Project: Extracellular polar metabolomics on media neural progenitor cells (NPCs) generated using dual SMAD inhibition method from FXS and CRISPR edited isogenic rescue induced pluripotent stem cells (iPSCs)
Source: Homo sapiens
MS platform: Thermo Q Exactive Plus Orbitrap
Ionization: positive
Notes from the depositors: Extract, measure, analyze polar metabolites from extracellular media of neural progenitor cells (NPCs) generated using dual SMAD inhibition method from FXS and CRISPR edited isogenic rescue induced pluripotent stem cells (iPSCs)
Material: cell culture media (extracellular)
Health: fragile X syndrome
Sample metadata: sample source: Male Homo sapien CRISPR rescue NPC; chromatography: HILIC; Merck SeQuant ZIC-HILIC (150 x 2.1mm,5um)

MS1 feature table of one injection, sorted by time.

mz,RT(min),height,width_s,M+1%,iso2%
183.086,7.55,1.7e5,11,-,-
442.059,7.55,1.7e5,10,-,-
503.050,7.55,1.5e5,10,-,-
719.057,7.55,1.2e5,9,-,-
389.056,7.55,1.0e5,9,-,-
304.086,7.55,1.0e5,10,-,-
200.007,7.55,9.9e4,19,-,-
707.074,7.55,8.4e4,7,-,-
181.037,7.55,8.4e4,9,-,-
76.040,7.55,7.5e4,11,-,-
182.085,7.55,7.2e4,10,-,-
163.133,7.55,4.7e4,13,-,-
499.056,7.57,4.6e5,10,-,-
444.056,7.57,4.2e5,10,-,-
497.059,7.57,3.7e5,10,-,-
501.053,7.57,3.6e5,9,-,-
336.052,7.57,3.5e5,7,-,-
448.050,7.57,3.2e5,10,-,-
179.040,7.57,3.0e5,10,-,-
717.060,7.57,2.9e5,10,-,-
285.046,7.57,2.6e5,10,-,-
393.050,7.57,1.9e5,9,-,-
391.053,7.57,1.9e5,10,-,-
283.049,7.57,1.8e5,9,-,-
287.043,7.57,1.7e5,10,-,-
165.076,7.57,1.4e5,11,-,-
129.055,7.57,1.2e5,13,-,-
450.047,7.57,1.2e5,9,-,-
495.062,7.57,1.2e5,9,-,-
395.047,7.57,1.1e5,9,-,-
194.010,7.57,8.8e4,16,-,-
605.062,7.57,6.7e4,9,-,-
607.059,7.57,6.2e4,6,-,-
196.007,7.57,6.1e4,14,-,-
289.041,7.57,5.8e4,7,-,-
99.044,7.57,4.6e4,6,-,-
156.984,7.60,3.8e5,21,-,-
198.010,7.60,2.6e5,20,-,-
80.948,7.60,9.7e4,30,-,-
154.980,7.60,7.2e4,14,-,-
143.003,7.60,5.7e4,19,-,-
82.945,7.60,4.7e4,14,-,-
137.046,7.62,3.3e5,30,-,-
302.070,7.62,2.5e5,7,-,-
264.107,7.62,1.2e5,21,-,-
127.050,7.62,9.0e4,36,-,-
178.071,7.62,8.7e4,42,-,-
152.983,7.62,8.2e4,16,-,-
151.061,7.64,1.1e5,60,-,-
159.076,7.64,9.9e4,47,-,-
172.060,7.64,8.9e4,21,-,-
225.087,7.64,6.2e4,17,-,-
239.139,7.67,4.4e5,29,17,-
204.086,7.67,2.6e5,13,-,-
347.093,7.67,2.0e5,11,-,-
118.082,7.67,1.4e5,70,-,-
118.083,7.67,1.0e5,10,-,-
270.109,7.67,1.0e5,43,-,-
247.140,7.67,9.4e4,7,-,-
183.076,7.67,9.0e4,19,-,-
128.094,7.67,9.0e4,10,-,-
108.045,7.67,9.0e4,19,-,-
248.112,7.67,8.4e4,27,-,-
313.175,7.67,8.1e4,30,-,-
241.032,7.67,7.3e4,17,-,-
268.119,7.67,7.2e4,9,-,-
365.206,7.67,6.5e4,26,-,-
268.089,7.67,5.9e4,17,-,-
197.128,7.69,3.2e5,41,-,-
141.121,7.69,2.2e5,21,-,-
121.076,7.69,1.7e5,26,-,-
284.196,7.69,1.4e5,13,-,-
428.275,7.69,9.4e4,13,-,-
158.117,7.69,7.8e4,13,-,-
153.102,7.72,3.6e5,50,-,-
307.026,7.72,2.5e5,11,-,-
174.087,7.72,1.6e5,21,-,-
232.137,7.72,1.4e5,16,-,-
209.092,7.72,1.3e5,36,-,-
222.116,7.72,1.1e5,34,-,-
343.200,7.72,1.1e5,9,-,-
187.144,7.72,8.8e4,40,-,-
220.133,7.72,7.7e4,44,-,-
147.149,7.72,6.7e4,9,-,-
251.160,7.74,1.5e5,28,-,-
316.153,7.74,1.4e5,10,-,-
191.081,7.74,1.3e5,130,-,-
185.128,7.74,1.1e5,16,-,-
188.092,7.74,1.1e5,43,-,-
299.174,7.74,9.7e4,9,-,-
215.102,7.74,9.5e4,29,-,-
158.128,7.76,3.8e5,33,-,-
390.104,7.76,2.0e5,27,-,-
198.043,7.76,1.7e5,14,-,-
314.138,7.76,1.5e5,6,-,-
234.097,7.76,9.7e4,13,-,-
175.108,7.76,7.7e4,50,-,-
235.072,7.79,4.3e5,10,-,-
172.096,7.79,1.5e5,30,-,-
322.098,7.79,1.4e5,13,-,-
332.331,7.79,1.2e5,11,-,-
234.054,7.79,1.0e5,11,-,-
156.149,7.79,9.7e4,17,-,-
233.149,7.79,7.6e4,21,-,-
350.149,7.81,4.0e5,9,-,-
176.118,7.81,3.6e5,20,-,-
228.086,7.81,3.5e5,10,-,-
190.107,7.81,2.8e5,34,-,-
214.126,7.81,1.6e5,34,-,-
198.076,7.81,1.6e5,21,-,-
239.160,7.81,1.5e5,30,-,-
214.067,7.81,1.4e5,10,-,-
156.013,7.81,1.3e5,10,-,-
224.139,7.81,1.1e5,21,-,-
168.149,7.81,1.0e5,17,-,-
114.078,7.81,8.8e4,23,-,-
200.139,7.81,7.3e4,16,-,-
143.081,7.83,3.8e5,41,-,-
199.056,7.83,2.4e5,18,-,-
114.128,7.83,2.0e5,17,-,-
120.070,7.83,1.7e5,11,-,-
161.092,7.83,1.5e5,13,-,-
142.105,7.83,1.5e5,20,-,-
259.573,7.83,1.5e5,16,-,-
121.063,7.83,1.4e5,9,-,-
190.055,7.83,1.3e5,14,-,-
164.092,7.83,1.3e5,56,-,-
160.181,7.83,1.2e5,13,-,-
110.082,7.83,1.0e5,10,-,-
179.081,7.83,9.1e4,47,-,-
119.085,7.83,8.3e4,71,-,-
130.097,7.83,7.5e4,19,-,-
158.030,7.86,2.5e5,17,-,-
155.081,7.86,2.4e5,136,-,-
182.092,7.86,2.4e5,24,-,-
232.040,7.86,1.8e5,26,-,-
150.102,7.86,1.3e5,28,-,-
262.077,7.86,1.3e5,10,-,-
441.156,7.86,1.2e5,11,-,-
502.161,7.86,1.2e5,14,-,-
300.201,7.86,1.1e5,19,-,-
394.175,7.86,1.1e5,13,-,-
134.117,7.86,1.1e5,36,-,-
327.067,7.86,1.1e5,10,-,-
200.066,7.86,1.0e5,9,-,-
339.373,7.86,9.1e4,21,-,-
176.082,7.86,8.9e4,14,-,-
230.102,7.86,8.3e4,21,-,-
188.139,7.86,7.9e4,13,-,-
134.071,7.88,4.5e5,20,-,-
136.087,7.88,4.1e5,18,-,-
101.108,7.88,4.0e5,28,-,-
148.087,7.88,3.8e5,18,-,-
194.033,7.88,2.9e5,14,-,-
318.129,7.88,2.8e5,17,-,-
230.140,7.88,2.1e5,9,-,-
282.108,7.88,2.1e5,10,-,-
180.138,7.88,1.5e5,37,-,-
196.108,7.88,1.4e5,9,-,-
239.122,7.88,1.4e5,13,-,-
197.139,7.88,8.7e4,14,-,-
207.113,7.88,8.4e4,24,-,-
156.068,7.90,4.5e5,17,-,-
256.129,7.90,2.7e5,30,-,-
156.089,7.90,2.0e5,16,-,-
367.164,7.90,1.7e5,20,-,-
152.082,7.90,1.4e5,20,-,-
83.050,7.90,1.3e5,17,-,-
191.118,7.90,1.0e5,10,-,-
106.100,7.90,9.7e4,10,-,-
75.058,7.90,8.6e4,10,-,-
137.107,7.90,8.5e4,14,-,-
231.181,7.90,8.1e4,14,-,-
138.066,7.93,2.6e5,17,-,-
156.087,7.93,2.6e5,17,-,-
189.113,7.93,2.4e5,23,-,-
156.063,7.93,2.3e5,16,-,-
161.128,7.93,1.5e5,31,-,-
191.101,7.93,8.5e4,10,-,-
166.052,7.93,8.3e4,18,-,-
221.111,7.95,3.1e5,17,-,-
110.068,7.95,2.9e5,13,-,-
156.097,7.95,2.7e5,14,-,-
170.032,7.95,2.1e5,14,-,-
84.064,7.95,1.4e5,33,-,-
113.090,7.95,9.9e4,17,-,-
126.091,7.95,9.1e4,7,-,-
124.024,7.98,3.3e5,20,-,-
209.033,7.98,1.9e5,10,-,-
215.556,7.98,1.8e5,9,-,-
156.015,7.98,1.7e5,13,-,-
265.111,7.98,1.6e5,40,-,-
211.028,7.98,1.5e5,9,-,-
419.079,7.98,1.3e5,9,-,-
289.137,7.98,8.6e4,18,-,-
184.045,8.00,4.0e5,11,-,-
89.108,8.00,3.2e5,31,-,-
133.074,8.00,2.7e5,11,-,-
225.144,8.00,2.7e5,37,-,-
143.019,8.00,2.6e5,14,-,-
